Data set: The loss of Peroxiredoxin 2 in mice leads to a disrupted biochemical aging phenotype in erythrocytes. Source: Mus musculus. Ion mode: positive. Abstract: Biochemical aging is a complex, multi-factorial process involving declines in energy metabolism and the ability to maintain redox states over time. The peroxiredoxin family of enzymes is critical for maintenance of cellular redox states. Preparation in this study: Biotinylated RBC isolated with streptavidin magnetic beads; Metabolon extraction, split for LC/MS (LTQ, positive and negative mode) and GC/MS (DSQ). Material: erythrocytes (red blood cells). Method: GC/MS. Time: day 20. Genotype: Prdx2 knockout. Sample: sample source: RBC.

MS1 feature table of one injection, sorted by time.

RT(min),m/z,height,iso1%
6.20,239.2,1.2e5,26
6.20,271.1,1.2e5,27
6.20,308.0,1.2e5,-
6.20,254.1,1.2e5,-
6.20,88.0,1.1e5,-
6.20,279.3,1.1e5,-
6.20,66.8,1.1e5,-
6.20,266.1,9.2e4,-
6.20,223.7,9.1e4,-
6.20,219.6,9.1e4,-
6.20,109.1,7.9e4,-
6.20,308.6,7.9e4,-
6.20,276.7,7.7e4,-
6.20,82.1,7.5e4,-
6.20,256.2,7.4e4,-
6.20,252.1,7.0e4,-
6.20,90.0,3.0e5,-
6.20,290.7,2.2e5,-
6.20,166.1,2.0e5,-
6.20,150.0,1.8e5,-
6.20,161.1,1.8e5,-
6.20,220.3,1.6e5,-
6.20,307.5,1.3e5,-
6.20,278.8,1.2e5,-
6.20,79.3,1.2e5,-
6.20,99.0,1.0e5,-
6.20,51.2,1.0e5,-
6.20,101.1,1.0e5,-
6.20,219.1,9.9e4,-
6.20,175.3,9.7e4,-
6.20,53.1,9.0e4,-
6.20,186.9,8.3e4,-
6.20,52.1,7.9e4,-
6.20,159.1,7.1e4,-
6.20,157.9,1.1e5,-
6.21,218.1,9.3e4,-
6.21,217.2,7.1e4,-
6.22,144.1,1.2e5,-
6.22,159.7,1.0e5,-
6.22,160.2,2.7e5,-
6.22,126.6,1.7e5,-
6.22,146.6,1.1e5,-
6.22,96.1,1.0e5,-
6.23,169.9,2.7e5,-
6.23,128.2,2.7e5,-
6.23,99.1,9.3e4,-
6.23,98.2,9.0e4,-
6.23,54.0,7.4e4,-
6.23,68.1,7.0e4,-
6.23,84.2,6.5e4,-
6.23,115.1,2.2e5,-
6.23,100.1,1.7e5,-
6.23,143.1,1.4e5,-
6.24,169.3,7.1e4,-
6.25,76.4,8.8e4,-
6.25,197.3,8.1e4,-
6.27,133.2,1.3e5,-
6.27,206.3,1.1e5,-
6.30,298.3,6.5e4,-
6.31,131.2,9.2e4,-
6.31,96.2,1.0e5,-
6.32,189.1,9.2e4,-
6.32,190.1,6.5e4,-
6.32,133.0,1.1e5,-
6.32,188.2,1.1e5,-
6.32,221.2,1.1e5,-
6.32,114.0,7.1e4,-
6.33,58.1,6.8e4,-
6.36,169.1,9.2e4,-
6.36,191.1,8.3e4,-
6.36,96.1,8.2e4,-
6.37,206.6,1.4e5,-
6.38,148.1,1.0e5,-
6.40,146.2,8.7e4,-
6.41,266.1,2.6e5,22
6.41,316.2,2.5e5,33
6.41,72.2,2.5e5,-
6.41,151.0,2.1e5,-
6.41,178.0,1.2e5,-
6.41,133.1,1.1e5,-
6.41,155.1,9.4e4,-
6.41,174.0,8.6e4,-
6.41,99.9,8.0e4,-
6.41,431.2,7.9e4,-
6.42,281.3,1.0e5,8
6.42,76.1,8.7e4,-
6.43,216.2,8.0e4,-
6.43,145.8,6.6e4,-
6.43,141.1,1.5e5,-
6.43,140.4,8.4e4,-
6.44,66.1,7.1e4,-
6.45,221.3,8.3e4,-
6.45,97.1,1.4e5,-
6.45,67.2,1.4e5,-
6.45,167.1,8.1e4,15
6.45,222.2,8.1e4,-
6.45,112.8,8.1e4,-
6.46,68.2,2.8e5,-
6.46,209.2,2.8e5,16
6.46,111.3,2.5e5,-
